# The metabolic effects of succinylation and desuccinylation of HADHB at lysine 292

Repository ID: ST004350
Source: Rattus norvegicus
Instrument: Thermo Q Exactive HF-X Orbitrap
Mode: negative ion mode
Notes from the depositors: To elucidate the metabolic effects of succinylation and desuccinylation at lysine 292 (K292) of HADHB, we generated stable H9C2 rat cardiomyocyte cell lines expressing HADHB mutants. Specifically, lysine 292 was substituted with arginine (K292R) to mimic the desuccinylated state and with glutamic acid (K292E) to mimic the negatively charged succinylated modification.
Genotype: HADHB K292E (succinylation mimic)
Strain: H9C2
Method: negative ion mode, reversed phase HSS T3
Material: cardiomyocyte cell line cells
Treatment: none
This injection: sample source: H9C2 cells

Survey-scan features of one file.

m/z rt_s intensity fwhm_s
89.023 11 4.4e7 20
87.008 12 1.2e7 32
201.024 35 2.4e7 4
283.028 36 5.8e6 5
447.035 38 7.2e6 4
469.026 39 1.9e8 4
551.034 39 1.5e8 4
633.036 39 1.1e8 4
715.035 39 8.8e7 3
797.043 39 5.3e7 4
961.054 39 1.5e7 3
731.010 39 8.3e6 3
880.046 39 7.9e6 3
320.996 39 7.7e6 4
813.018 39 6.0e6 3
920.052 39 5.8e6 2
141.016 40 1.1e9 5
305.022 40 3.2e8 4
387.027 40 2.8e8 4
223.019 40 2.3e8 4
485.000 40 1.2e7 3
649.011 40 9.7e6 3
567.005 40 9.7e6 4
127.000 40 7.4e6 5
402.995 41 3.2e7 3
528.968 41 1.5e7 3
200.945 41 6.8e6 2
96.969 41 1.9e9 2
78.958 41 3.5e8 2
178.972 41 2.3e8 2
216.928 41 1.4e8 2
282.958 41 8.4e7 4
260.976 41 7.7e7 4
298.930 41 5.2e7 2
364.960 41 4.5e7 3
446.964 41 2.6e7 2
98.973 41 1.6e7 2
156.990 41 1.2e7 4
258.913 42 3.5e7 2
116.971 43 1.4e8 4
118.968 43 5.2e7 4
234.868 43 3.9e7 4
236.931 43 2.6e7 3
236.866 43 2.4e7 3
256.935 43 8.8e6 3
414.782 43 8.6e6 3
258.931 43 7.7e6 3
390.801 43 7.1e6 2
412.786 43 7.0e6 2
296.821 43 6.9e6 4
294.889 43 6.8e6 3
352.781 44 2.3e7 8
292.828 44 2.1e7 4
294.823 44 2.0e7 12
316.890 44 1.1e7 3
174.930 44 1.0e7 4
176.927 44 7.8e6 12
92.927 44 1.1e9 7
94.924 44 7.0e8 6
152.883 44 1.2e8 7
96.921 44 1.1e8 7
266.804 44 8.1e7 6
292.844 44 3.9e7 4
212.839 44 3.7e7 6
290.848 44 2.9e7 3
232.890 44 2.5e7 4
324.761 44 2.3e7 6
234.887 44 2.1e7 4
294.842 44 2.0e7 3
350.805 44 1.9e7 5
286.772 44 1.5e7 4
348.806 44 1.2e7 3
226.815 44 1.2e7 4
352.803 44 1.1e7 5
558.595 44 1.0e7 5
214.836 44 8.6e6 5
466.720 44 8.0e6 5
236.884 44 7.6e6 3
486.664 44 6.8e6 6
582.641 44 6.1e6 3
464.726 44 5.6e6 5
268.801 45 1.3e8 6
150.885 45 1.2e8 6
270.797 45 7.9e7 5
210.841 45 7.7e7 6
208.844 45 5.8e7 6
272.794 45 2.7e7 5
108.901 45 2.1e7 6
284.775 45 2.0e7 4
110.898 45 1.5e7 6
282.777 45 1.2e7 5
342.733 45 9.4e6 5
526.659 45 7.9e6 13
576.563 45 7.2e6 4
564.582 45 7.0e6 4
224.819 45 6.1e6 5
578.560 45 5.9e6 4
176.009 45 5.5e6 4
326.759 46 4.6e7 5
154.880 46 4.0e7 6
